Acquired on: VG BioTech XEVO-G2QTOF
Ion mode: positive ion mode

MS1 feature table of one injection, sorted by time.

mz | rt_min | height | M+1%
405.281 | 6.47 | 4.2e2 | -
314.139 | 6.47 | 3.1e2 | -
199.148 | 6.47 | 2.5e2 | -
339.105 | 6.47 | 2.4e2 | -
583.226 | 6.47 | 2.0e2 | -
589.337 | 6.47 | 1.3e2 | -
421.273 | 6.47 | 2.4e2 | -
1155.321 | 6.47 | 2.4e2 | -
290.088 | 6.47 | 2.3e2 | -
186.954 | 6.47 | 2.2e2 | -
215.177 | 6.47 | 1.8e2 | -
149.133 | 6.47 | 1.7e2 | -
449.234 | 6.47 | 1.3e2 | -
504.291 | 6.48 | 3.1e2 | -
803.337 | 6.48 | 2.7e2 | -
609.287 | 6.48 | 2.4e2 | -
782.424 | 6.48 | 1.5e2 | -
709.398 | 6.48 | 1.4e2 | -
215.182 | 6.48 | 1.3e2 | -
765.370 | 6.49 | 5.0e2 | -
782.394 | 6.49 | 3.3e2 | -
535.273 | 6.49 | 2.2e2 | -
499.260 | 6.49 | 1.5e2 | -
751.403 | 6.50 | 4.7e2 | -
768.417 | 6.50 | 2.1e2 | 65
459.310 | 6.50 | 1.7e2 | -
301.212 | 6.50 | 1.7e2 | -
751.391 | 6.51 | 5.8e2 | -
691.374 | 6.51 | 4.7e2 | -
158.000 | 6.51 | 3.8e2 | -
692.357 | 6.51 | 2.3e2 | -
265.157 | 6.52 | 7.5e2 | -
311.200 | 6.52 | 5.9e2 | -
532.327 | 6.52 | 5.8e2 | -
454.259 | 6.52 | 4.5e2 | -
417.235 | 6.52 | 4.2e2 | -
143.069 | 6.52 | 4.2e2 | -
707.375 | 6.52 | 3.8e2 | -
437.270 | 6.52 | 3.4e2 | -
268.175 | 6.52 | 3.3e2 | -
